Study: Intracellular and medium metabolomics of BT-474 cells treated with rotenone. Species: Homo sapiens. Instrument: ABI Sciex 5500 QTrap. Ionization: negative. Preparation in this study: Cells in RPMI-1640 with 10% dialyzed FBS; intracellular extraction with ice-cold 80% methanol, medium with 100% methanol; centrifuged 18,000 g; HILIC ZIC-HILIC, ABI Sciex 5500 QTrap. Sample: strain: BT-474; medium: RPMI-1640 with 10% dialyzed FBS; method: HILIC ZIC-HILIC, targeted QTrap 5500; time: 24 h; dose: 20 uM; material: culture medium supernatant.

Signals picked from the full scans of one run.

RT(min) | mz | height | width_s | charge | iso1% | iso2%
0.79 | 227.202 | 3.9e3 | 9 | - | - | -
0.90 | 253.217 | 2.7e3 | 3 | - | - | -
1.35 | 255.230 | 2.4e5 | 16 | - | - | -
1.36 | 269.249 | 1.5e4 | 13 | - | - | -
1.37 | 253.217 | 2.2e4 | 19 | - | - | -
1.39 | 227.202 | 8.2e3 | 26 | - | - | -
1.43 | 93.035 | 4.8e3 | 10 | - | - | -
1.56 | 78.960 | 3.9e2 | 6 | - | - | -
1.75 | 93.035 | 2.5e6 | 6 | - | - | -
1.75 | 195.045 | 1.6e6 | 5 | - | - | -
2.26 | 78.960 | 3.1e2 | 5 | - | - | -
2.43 | 195.045 | 1.3e5 | 11 | - | - | -
2.45 | 93.035 | 2.2e5 | 11 | - | - | -
2.60 | 78.960 | 3.1e2 | 7 | - | - | -
2.65 | 88.052 | 1.5e5 | 8 | - | - | -
2.89 | 93.035 | 1.4e3 | 7 | - | - | -
3.03 | 78.960 | 1.6e2 | 9 | - | - | -
3.10 | 93.035 | 1.6e3 | 4 | - | - | -
3.29 | 87.009 | 8.6e5 | 13 | - | - | -
3.30 | 71.014 | 1.3e6 | 13 | - | - | -
3.30 | 73.030 | 1.6e5 | 15 | - | - | -
3.30 | 88.052 | 4.6e4 | 15 | - | - | -
3.81 | 147.045 | 1.2e6 | 12 | - | - | -
3.90 | 44.998 | 1.1e6 | 120 | - | - | -
4.15 | 78.960 | 6.8e2 | 5 | - | - | -
4.24 | 78.960 | 4.9e2 | 3 | - | - | -
4.32 | 78.960 | 2.5e2 | 14 | - | - | -
4.40 | 78.960 | 3.7e2 | 9 | - | - | -
4.51 | 147.045 | 3.2e3 | 2 | - | - | -
4.69 | 408.011 | 6.0e2 | 3 | - | - | -
4.81 | 78.960 | 1.0e3 | 7 | - | - | -
4.83 | 78.960 | 4.9e2 | 6 | - | - | -
5.04 | 120.012 | 1.7e4 | 19 | - | - | -
5.07 | 78.960 | 6.8e2 | 4 | - | - | -
5.15 | 78.960 | 4.1e2 | 3 | - | - | -
5.42 | 78.960 | 6.9e2 | 11 | - | - | -
5.42 | 78.960 | 4.0e2 | 4 | - | - | -
5.48 | 78.960 | 5.0e2 | 10 | - | - | -
5.62 | 79.957 | 1.0e3 | 8 | - | - | -
5.67 | 78.960 | 4.9e2 | 6 | - | - | -
5.71 | 78.960 | 5.1e2 | 6 | - | - | -
5.78 | 78.960 | 4.0e2 | 10 | - | - | -
5.95 | 78.960 | 6.9e2 | 4 | - | - | -
6.02 | 78.960 | 2.5e2 | 8 | - | - | -
6.13 | 88.040 | 1.6e4 | 13 | - | - | -
6.14 | 408.011 | 1.3e2 | 6 | - | - | -
6.18 | 120.012 | 1.8e4 | 19 | - | - | -
6.21 | 88.040 | 5.6e4 | 4 | - | - | -
6.28 | 88.040 | 2.2e5 | 4 | - | - | -
6.31 | 88.040 | 4.0e5 | 4 | - | - | -
6.31 | 99.009 | 1.9e3 | 12 | - | - | -
6.36 | 88.040 | 4.6e5 | 4 | - | - | -
6.38 | 128.035 | 2.8e6 | 10 | - | - | -
6.38 | 78.960 | 6.1e2 | 4 | - | - | -
6.40 | 102.056 | 7.7e6 | 10 | - | - | -
6.40 | 88.040 | 3.7e5 | 4 | - | - | -
6.47 | 79.957 | 1.2e6 | 7 | - | - | -
6.60 | 115.004 | 9.7e5 | 6 | - | - | -
6.63 | 88.040 | 3.5e6 | 8 | - | - | -
6.65 | 115.004 | 1.2e6 | 3 | - | - | -
6.67 | 88.040 | 4.4e6 | 9 | - | - | -
6.68 | 115.004 | 7.8e5 | 4 | - | - | -
6.70 | 71.014 | 1.2e5 | 12 | - | - | -
6.70 | 87.009 | 4.7e3 | 15 | - | - | -
6.92 | 73.033 | 6.1e4 | 9 | - | - | -
6.95 | 99.009 | 8.4e3 | 10 | - | - | -
7.01 | 78.960 | 4.1e2 | 6 | - | - | -
7.25 | 120.012 | 3.6e6 | 11 | - | - | -
7.26 | 74.007 | 1.1e6 | 10 | - | - | -
7.28 | 115.004 | 1.6e4 | 4 | - | - | -
7.35 | 79.957 | 1.2e3 | 9 | - | - | -
7.41 | 78.960 | 1.0e3 | 7 | - | - | -
7.49 | 115.004 | 7.0e5 | 11 | - | - | -
7.49 | 71.014 | 2.3e5 | 12 | - | - | -
7.85 | 78.960 | 1.3e3 | 7 | - | - | -
8.13 | 173.009 | 3.3e3 | 40 | - | - | -
8.18 | 111.009 | 2.8e4 | 54 | - | - | -
8.29 | 71.014 | 5.5e4 | 30 | - | - | -
8.65 | 111.009 | 3.4e4 | 94 | - | - | -
9.07 | 78.960 | 1.1e3 | 3 | - | - | -
9.16 | 173.009 | 3.9e3 | 253 | - | - | -
12.86 | 156.078 | 3.0e5 | 17 | - | - | -
12.88 | 131.083 | 4.4e6 | 18 | - | - | -
